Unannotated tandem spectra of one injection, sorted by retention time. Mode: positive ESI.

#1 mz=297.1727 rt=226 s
99.0799 17
119.0880 22
152.0593 33
153.0654 18
165.0695 30
181.0666 20
181.1246 24
182.0683 28
183.1304 20
189.0728 34
197.0612 40
209.1174 40
211.0750 68
213.0909 30
218.0708 22
223.0730 37
225.0881 30
226.0902 21
231.0834 36
237.0919 75
238.0962 21
251.1072 17
257.2469 40
261.1245 40
263.1580 28
279.1370 100
280.1399 26
295.1397 21

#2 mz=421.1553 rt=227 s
153.0287 5
155.0168 5
155.1099 6
163.0755 4
221.1136 5
222.0552 100
223.0602 12
223.0912 5
223.1297 8
231.1218 12
232.1137 4
237.0600 5
240.0654 10
274.1700 4
294.0427 4
318.1293 4
341.1743 4
387.2080 6
388.2152 5
419.2337 11

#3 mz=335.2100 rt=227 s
106.0345 43
139.0493 43
146.1404 47
149.0615 98
150.0661 45
151.0724 41
168.1155 49
189.0892 41
191.1039 47
193.1487 45
207.1370 41
215.0836 43
230.9993 45
234.0796 45
237.0824 43
238.0231 49
238.1182 80
245.0338 41
249.0901 43
254.0156 43
256.1303 45
272.1721 43
273.1767 47
291.1810 45
298.1789 45
317.1902 47
317.2221 45
333.1653 100

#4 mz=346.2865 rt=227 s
105.0326 18
107.0853 8
123.0795 11
143.0706 8
149.0942 9
155.1036 11
163.0777 13
164.0784 18
165.0943 8
169.1198 14
193.1561 21
199.1533 9
208.1512 8
211.1692 49
212.1725 15
235.2105 10
237.0596 9
249.1497 8
250.0701 8
275.1996 8
293.2105 100
294.2130 23
309.1698 9
310.2459 12
311.0870 13
311.2220 79
312.2224 43
313.2255 11

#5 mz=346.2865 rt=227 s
107.0853 19
109.0719 11
131.0824 16
137.0241 11
137.0978 11
149.0967 19
161.0254 11
163.0747 28
164.0789 34
170.0752 12
187.1584 12
189.1311 12
193.1539 25
205.0804 11
209.1171 15
211.1678 41
212.1747 11
248.1653 14
257.1886 20
275.2015 41
291.1919 13
293.2117 42
294.2105 16
309.1997 14
310.2226 14
311.2208 100
312.2212 16
327.1822 16

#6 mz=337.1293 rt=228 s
105.0357 4
109.1027 5
110.1081 4
141.0938 5
145.0679 6
146.0730 4
149.0931 7
151.0875 5
155.1016 4
165.0057 5
171.0463 5
179.0876 4
179.1115 5
181.1207 8
184.0760 4
184.1056 6
186.0504 5
195.1114 5
197.0448 5
201.1264 5
205.1189 6
211.0959 4
229.0724 5
273.0649 5
305.1750 8
319.1158 4
327.1175 5
335.1825 100

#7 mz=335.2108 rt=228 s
95.0811 18
103.0524 19
105.0296 18
117.0035 21
119.0865 20
122.0965 19
123.0386 23
149.0607 100
150.0628 45
151.0772 21
168.0923 18
175.0741 20
176.1174 18
193.0713 23
195.1183 20
199.1463 20
203.1418 20
205.0771 19
219.0703 19
221.0995 18
244.1662 20
248.0212 18
251.1275 21
269.0898 24
277.1420 32
296.0814 20
333.1668 50
333.2035 32

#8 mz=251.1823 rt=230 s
105.0337 38
109.1007 43
110.0727 40
121.1010 42
131.0836 49
133.0977 64
137.0917 49
149.0606 53
149.1335 68
151.1164 40
154.0882 51
160.0581 53
163.1187 45
170.0415 49
171.0490 43
175.1136 72
183.0578 91
185.1214 43
203.0541 42
205.1532 72
217.1208 42
218.1004 40
219.0969 70
223.1175 53
233.0721 51
233.1522 47
234.1010 45
249.1440 100

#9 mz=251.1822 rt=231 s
105.0343 19
105.0750 23
121.0652 20
128.0665 18
129.0290 25
147.1179 17
151.1091 18
162.0995 21
166.0827 17
173.1303 18
177.1295 17
193.1571 17
197.0160 20
205.1019 21
210.1122 20
215.0750 18
215.1391 20
216.1844 18
218.1122 21
219.0969 17
231.1173 23
232.1357 14
233.1518 42
233.1895 15
234.1162 19
234.1436 17
249.1014 17
249.1499 100

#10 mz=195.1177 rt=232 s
105.0337 100
106.0364 15
123.0431 23
124.0486 5
135.1163 6
175.1488 7
177.0909 5
195.1138 5

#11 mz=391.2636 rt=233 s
129.0910 5
149.0252 5
171.1028 8
175.0969 4
189.1134 6
195.1182 5
203.1245 9
205.1273 6
213.1125 14
214.1180 4
217.1440 21
227.1286 8
228.1301 6
231.1226 28
245.1363 15
246.1421 9
262.1140 8
355.2110 27
356.2177 6
357.2249 4
373.2216 100
374.2236 31
375.2292 12

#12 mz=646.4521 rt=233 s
107.0884 20
110.0710 25
129.1019 61
130.1053 22
133.0824 20
133.0985 27
155.1146 33
173.0542 31
199.0761 22
209.0470 24
215.1255 100
230.1146 20
240.1331 21
241.1403 40
253.0921 24
257.1653 17
259.1520 22
284.1683 17
303.1825 20
331.1390 20
337.1057 49
347.2024 20
435.2561 19
523.3044 18
612.3649 24
626.6302 18
629.3746 56
643.3129 18

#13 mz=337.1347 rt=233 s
105.0703 43
139.0821 53
151.0698 47
157.1211 43
161.1342 51
194.0975 43
197.1333 47
207.0997 43
213.1217 45
215.1855 43
219.1031 51
220.1102 53
224.0984 51
227.1564 45
233.0828 49
241.1674 45
253.1416 45
254.1326 45
276.1023 47
277.1108 51
280.0010 47
285.1780 47
292.0888 66
298.0126 83
319.1831 45
319.2151 47
335.1381 66
335.1794 100

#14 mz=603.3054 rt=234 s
105.0337 5
261.1078 21
323.1846 4
337.1029 6
365.1361 100
366.1381 33
367.1355 7
367.2073 4

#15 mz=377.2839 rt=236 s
97.0997 7
107.0843 6
114.0971 4
125.0959 8
143.1073 8
165.0875 6
187.1342 5
193.1666 4
195.0213 4
199.1319 10
209.1038 4
211.1106 4
217.1425 67
245.1336 4
267.1980 9
341.2304 4
345.2024 4
359.2432 100
360.2436 27
368.2117 5
375.2190 9

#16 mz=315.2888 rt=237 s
105.0339 7
149.0600 58
150.0636 6
212.2015 100
213.2037 13

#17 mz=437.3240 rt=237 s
111.0825 21
125.0960 38
137.1197 27
142.0902 23
149.0267 24
151.0358 36
162.0642 22
177.1031 23
183.1009 24
189.0510 24
215.0459 22
217.1033 30
253.1578 22
263.0915 22
289.0493 22
301.1769 22
315.1930 24
340.1471 28
340.1874 29
347.1312 23
349.1121 23
362.1253 24
383.7003 23
391.2338 25
403.2881 22
418.2613 24
435.2359 55
435.2684 100

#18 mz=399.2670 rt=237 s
123.0432 64
125.0983 98
127.1121 57
139.1104 60
149.0632 86
163.1061 55
171.1037 60
175.1509 62
177.0899 62
177.1306 69
190.9997 86
201.1577 55
203.1420 62
205.1543 57
209.1307 57
231.0962 52
243.1051 52
244.2038 52
245.1897 60
271.1537 52
278.1912 52
281.1537 62
283.1508 52
362.2450 57
365.2332 100
368.2842 67
381.1769 57
384.2184 57

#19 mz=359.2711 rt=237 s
105.0334 29
106.0378 6
124.0486 5
125.0938 5
127.1076 5
128.0620 5
135.0439 7
142.0736 6
148.0478 6
153.0805 5
157.0927 8
163.0747 100
164.0798 22
171.1011 6
195.0685 6
199.1381 6
217.1473 6
224.2029 5
227.1568 6
238.1215 6
305.1892 5
313.0260 6
315.0271 5
317.0930 6
325.2148 8
327.2125 6
357.0808 7
357.1371 6

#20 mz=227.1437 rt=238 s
103.0384 39
105.0327 39
105.0705 42
117.0682 44
119.0892 36
123.0763 36
125.0939 47
127.1166 53
134.1076 46
149.0613 88
150.0991 37
151.1068 37
155.1043 41
162.0060 37
163.9440 37
168.1441 46
169.1226 37
183.1387 68
187.0255 39
187.0880 42
194.1118 44
196.0946 49
196.1141 51
207.1362 64
209.1504 100
211.0991 41
211.1291 56
225.1209 39

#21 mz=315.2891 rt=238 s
105.0340 32
131.0834 5
148.8801 4
149.0597 79
150.0612 9
151.0628 5
157.1214 4
184.0924 4
201.1719 6
205.1192 5
207.1430 6
212.2014 100
212.2541 5
213.2015 20
218.1065 5
233.0104 5
249.1909 4
267.1024 4
274.1374 4
277.1899 11
278.1914 6
279.1651 5
281.1725 4
285.1283 5
295.1043 4
295.1911 4
297.1434 5
313.1632 7

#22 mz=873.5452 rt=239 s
129.0675 12
132.1036 11
133.1033 18
143.1170 16
186.1201 13
187.0722 14
286.1442 10
353.2254 10
365.2177 11
443.2752 9
462.7335 9
498.7937 10
520.3242 9
615.3600 9
635.2560 9
637.2319 9
649.6584 9
729.6986 9
747.8975 11
758.4243 11
762.2618 9
804.4321 12
807.4330 9
841.4626 9
870.4461 48
870.7840 100
871.1091 33
871.4528 18

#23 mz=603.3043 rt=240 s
261.1096 30
262.1154 8
289.1473 4
315.2001 5
365.1353 100
366.1409 29
367.1412 11
387.1471 5

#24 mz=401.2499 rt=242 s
94.0449 54
105.0708 41
125.1035 42
132.0593 44
133.0780 44
139.0798 42
157.0843 76
163.0760 47
171.1015 44
175.1005 78
183.0982 42
188.0735 44
213.1077 100
227.1296 56
228.1305 63
234.1024 47
238.0977 90
243.1081 46
263.0784 47
273.1734 42
274.2062 42
296.0987 42
345.1299 42
367.2356 59
381.1340 42
383.2055 42
385.2282 42
399.3153 86

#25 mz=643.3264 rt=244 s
110.0400 10
119.0857 10
125.0605 9
161.0963 9
163.0782 14
167.0707 13
168.0745 18
169.0941 9
181.0491 100
182.0553 16
203.1138 10
240.1291 10
245.1337 10
279.0995 9
301.1115 10
343.1014 37
357.2049 11
386.2281 10
401.9876 15
407.1342 10
407.1790 14
417.1558 19
425.1797 11
447.2673 10
485.2839 10
540.6643 11
607.3275 10
617.7543 12

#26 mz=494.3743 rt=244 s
93.0488 7
105.0705 7
116.0850 7
121.0641 8
121.1013 7
151.0383 9
153.1297 7
163.0761 22
164.0748 11
207.0743 7
209.1537 7
210.0633 7
239.1275 56
240.1308 16
241.1299 8
253.1610 8
261.1103 100
277.1881 7
281.1404 8
287.1393 8
314.2722 8
373.1958 7
377.1392 8
391.0766 7
463.3067 7
476.3124 13
478.3232 8
492.3230 13

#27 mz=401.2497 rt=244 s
99.9817 23
111.0798 25
157.0841 37
171.1040 66
175.0997 35
176.1123 23
189.1121 25
190.1160 32
197.0757 25
207.1000 23
210.0633 25
213.1131 100
216.1290 25
227.0699 25
227.1277 99
228.1287 34
258.0978 27
273.1506 25
280.1046 25
282.0679 25
283.1006 24
294.0429 25
295.1588 25
350.2498 23
383.2047 40
384.1854 25
387.2369 24
399.7186 27

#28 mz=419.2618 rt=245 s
157.0862 8
189.1139 7
213.1109 42
214.1142 5
217.1440 6
227.1281 77
228.1322 9
231.1230 33
245.1382 46
246.1403 5
258.1025 5
259.1559 4
383.2033 34
384.2155 4
387.2412 6
388.2368 4
401.2184 100
402.2208 27

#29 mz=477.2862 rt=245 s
105.0337 29
106.0365 4
117.0918 17
163.0754 100
164.0790 9
239.1280 77
240.1312 13
445.2438 5

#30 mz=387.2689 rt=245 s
105.0338 24
119.0643 25
125.0969 47
132.9749 24
139.0354 24
143.1056 32
155.0870 29
162.0701 28
163.0833 26
171.1007 100
172.1005 27
185.1099 26
187.0037 24
189.0867 26
197.1221 28
199.1307 39
210.1210 25
223.1949 30
225.1775 25
227.1267 45
273.0883 26
277.1742 60
295.0790 26
296.1058 26
350.2027 34
368.3301 26
369.2304 57
371.1964 41

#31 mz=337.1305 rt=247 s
107.0526 23
110.9569 22
111.0407 23
112.0486 23
113.0611 24
121.0992 25
123.0829 28
129.0721 23
135.0810 22
137.0592 47
137.1012 33
139.0730 28
155.1143 23
185.1244 24
221.1502 29
223.1415 26
241.1501 24
255.1770 24
259.1752 25
261.1539 43
273.2165 22
275.1688 24
279.1905 25
283.8607 23
303.2336 25
321.2331 57
335.1837 45
335.2158 100

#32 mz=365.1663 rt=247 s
107.0896 27
109.0650 26
127.0718 25
135.0833 29
145.0945 29
153.0855 23
154.0958 24
169.1175 23
179.0762 31
180.0816 23
182.0668 24
191.1048 27
193.1242 24
211.1772 24
212.1375 26
215.0198 24
243.0934 100
247.1301 29
285.1182 30
287.1428 24
289.1711 26
305.1373 23
315.1826 24
329.2142 29
341.0904 30
350.2240 24
363.1775 26
363.2106 53

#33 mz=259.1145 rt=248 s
88.0808 7
105.0347 6
106.0436 6
106.0856 26
109.0987 5
115.0570 5
127.0741 8
127.1122 6
134.8846 5
163.0783 9
164.0765 11
165.0843 5
170.0780 6
175.0822 6
180.1110 5
183.1172 5
185.1340 8
185.1514 5
187.1152 5
199.1693 100
200.1705 12
207.7702 5
208.0855 6
219.0030 5
223.1712 5
241.1452 5
241.1933 8
257.2482 17

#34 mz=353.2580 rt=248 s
97.0670 11
113.0589 13
119.0838 19
145.1089 12
160.0936 13
189.1578 12
198.0987 12
207.1345 12
213.1667 15
221.0467 15
226.1602 12
259.1080 12
259.1784 12
267.2681 12
273.0916 14
277.0320 12
281.1472 16
283.1677 14
285.0208 14
287.1192 12
287.1461 15
298.0523 16
311.2137 19
323.0850 12
344.1706 12
344.7020 15
351.1771 13
351.2131 100

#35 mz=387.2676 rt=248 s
109.1070 20
123.0883 21
125.0940 28
126.0979 30
137.0383 18
143.1041 27
171.1022 84
178.0782 19
184.0708 20
189.1131 100
190.1172 26
199.1314 26
207.0715 26
227.1283 53
228.1286 18
230.2056 18
237.1592 18
245.1391 18
279.0609 20
295.1958 38
295.2196 23
296.1093 18
296.1948 18
310.0503 19
331.0384 18
351.2568 26
369.2269 60
370.2343 31

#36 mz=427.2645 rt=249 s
91.0525 21
113.0250 26
119.0881 24
125.0938 27
139.1151 26
149.0947 22
151.0749 24
159.0387 23
160.1211 21
181.1182 21
211.1539 23
215.0255 25
221.1146 22
225.1572 24
234.1163 21
251.1215 21
262.1056 23
266.1413 25
291.0979 22
359.2539 23
369.1547 26
385.1725 25
392.2963 25
395.2790 34
415.2537 24
425.1761 31
425.2154 87
425.2483 100

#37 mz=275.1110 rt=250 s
111.1182 50
113.0990 61
125.0938 53
133.0482 58
137.0661 55
148.0672 66
149.8921 53
163.0553 55
163.0756 66
175.1453 66
176.1017 71
185.0837 55
190.1296 53
200.1044 68
201.1238 100
208.0912 58
213.1666 61
221.1028 74
223.0672 71
231.1839 58
234.1620 55
247.0299 58
256.1369 53
257.2367 89
257.9570 63
258.2542 53
259.1495 74
262.0798 79

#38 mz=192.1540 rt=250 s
91.0563 8
100.0765 13
105.0705 8
107.0833 7
113.0525 7
119.0491 100
119.0851 7
120.0499 19
120.0883 7
133.0997 7
135.1159 8
139.9794 7
155.0374 7
161.1114 7
167.0762 9
167.9753 8

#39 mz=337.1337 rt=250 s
119.0838 36
135.1156 31
165.1157 36
167.9842 33
172.0229 33
172.1194 31
180.0709 39
181.0834 28
189.1167 30
203.1477 39
207.1000 31
209.0732 28
236.0612 30
239.1012 33
264.1891 28
273.1761 27
283.1408 36
295.0871 30
304.1551 33
305.1232 36
317.2153 31
319.2263 28
335.1801 99
335.2171 100

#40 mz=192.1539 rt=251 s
105.0349 33
105.0664 10
107.9595 10
119.0494 100
120.0523 17
121.0620 14
123.0438 13
124.0420 11
130.9991 11
133.0620 10
133.1033 16
134.1076 10
136.1181 14
142.9994 11
145.0993 12
147.1155 11
149.0107 10
156.0566 13
157.1015 12
159.0612 11
160.0709 11
163.1061 12
169.9639 11
171.0829 12
172.0751 16
176.0517 14
177.0952 11
190.1626 11

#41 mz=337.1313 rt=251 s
125.0182 20
130.0769 22
133.1079 23
150.0942 28
151.1092 25
154.0858 25
174.1390 20
180.1003 25
187.0717 28
201.1436 25
207.9966 20
210.1123 25
225.0940 28
226.0973 20
245.0652 21
245.1088 23
254.1014 23
257.9794 23
274.1859 26
279.1172 22
281.1438 20
292.1131 28
295.0257 25
311.0558 25
318.1757 27
323.1851 21
335.1756 34
335.2158 100

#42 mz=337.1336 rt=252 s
115.0590 61
115.0761 64
129.0426 82
129.0675 61
135.1150 88
139.1081 61
145.0250 64
147.0842 79
148.0188 70
151.0952 100
167.1041 61
167.9894 64
181.0460 67
181.0914 73
199.1016 73
207.1401 70
221.1471 64
223.1295 61
234.9810 64
237.1499 67
257.1784 64
257.9825 97
269.2021 61
301.0511 70
305.0989 82
319.1552 70
335.1770 88
335.2145 82

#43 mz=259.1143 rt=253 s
105.0705 71
106.0408 55
115.0548 66
117.0875 58
127.1121 58
131.1084 58
142.0997 53
149.1336 58
152.0393 61
157.0790 58
162.0921 55
163.0807 100
164.0752 76
165.0825 68
166.0597 66
184.0924 61
193.0550 53
195.1713 71
197.0228 53
200.0735 53
220.1434 58
224.1196 58
227.1089 55
229.1329 63
231.1204 61
236.0368 58
254.9515 53
257.2440 53

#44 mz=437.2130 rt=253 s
97.0650 19
105.0725 18
113.0610 17
115.0542 25
119.0814 17
121.0982 17
137.0545 16
142.0750 22
160.0935 18
190.0474 18
191.1014 16
194.1256 19
215.1101 19
226.0815 31
229.1319 16
233.1105 19
235.1313 38
239.1504 19
294.1350 18
295.1575 29
306.0408 19
317.1302 58
336.2204 19
377.1595 64
377.2340 22
378.1640 32
435.2304 68
435.2703 100

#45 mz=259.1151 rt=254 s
95.0502 56
109.0986 51
118.0534 51
118.0944 56
119.0817 49
120.0622 56
125.0962 49
127.1099 51
136.0811 58
137.0577 100
143.0827 51
160.0785 49
164.0790 71
170.0703 53
201.1662 71
212.1954 49
223.1682 53
227.0632 82
227.1680 51
229.0758 51
229.1028 58
230.1181 60
235.0909 49
236.0985 51
238.0909 53
238.1523 56
245.0716 93
257.2477 58

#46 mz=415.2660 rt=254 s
92.0592 6
97.0989 7
103.0526 6
107.0828 8
125.0971 30
135.0787 9
143.1096 6
171.1016 42
172.1066 5
175.0875 6
185.0838 6
189.1117 25
227.1270 100
228.1263 9
239.1275 10
251.0901 6
259.0868 8
260.0946 7
261.1109 12
283.1543 6
297.1400 6
305.2137 6
338.1757 7
367.1712 6
395.2537 8
397.2198 37
398.2291 16
399.1268 6

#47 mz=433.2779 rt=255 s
125.0956 8
171.1004 7
189.1126 6
227.1274 64
228.1324 9
245.1387 100
246.1408 15
397.2209 23
398.2272 5
415.2335 50
416.2350 15

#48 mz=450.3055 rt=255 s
97.1002 5
125.0959 8
227.1280 38
228.1322 6
229.1360 4
245.1383 100
246.1429 10
397.2222 19
398.2284 5
415.2329 40
416.2390 10
417.2362 5

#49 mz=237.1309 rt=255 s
95.0502 12
98.0668 7
105.0335 46
106.0390 8
115.0763 18
123.0454 8
125.0605 7
125.0990 7
126.0965 15
131.0083 7
137.0918 8
140.0712 8
146.9999 8
147.1252 7
154.0908 7
163.0759 100
164.0785 11
173.0520 8
177.1297 7
178.0623 8
179.1411 7
196.0807 7
199.1354 7
217.0947 7
217.1240 8
227.0571 12
229.0739 9
235.1062 7

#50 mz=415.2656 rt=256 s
99.0416 18
114.0546 18
125.0962 20
137.0894 18
171.0994 76
172.1086 18
175.1107 19
189.1140 28
193.0397 20
202.0695 19
223.0939 20
227.1297 100
235.1335 24
245.1382 20
251.1373 22
256.1273 18
261.1083 89
262.1132 27
274.1208 19
284.0381 18
296.1046 26
319.2333 18
325.2291 22
361.2338 19
367.7007 20
379.2498 34
397.2327 20
398.2277 25

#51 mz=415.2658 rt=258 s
97.1022 12
107.0827 9
111.0783 8
121.1040 8
125.0950 24
126.0955 7
157.0865 8
159.1289 9
171.1020 50
183.0956 7
185.1134 7
189.1125 41
195.1324 9
207.0972 7
227.1283 100
228.1328 14
230.1192 8
238.0908 9
261.0734 7
261.1119 8
279.2021 7
295.1573 12
336.2058 8
373.1496 9
377.2665 11
397.2203 59
398.2259 16
413.2411 7

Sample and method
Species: Homo sapiens
MS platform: maXis
Material: skin swab
Study: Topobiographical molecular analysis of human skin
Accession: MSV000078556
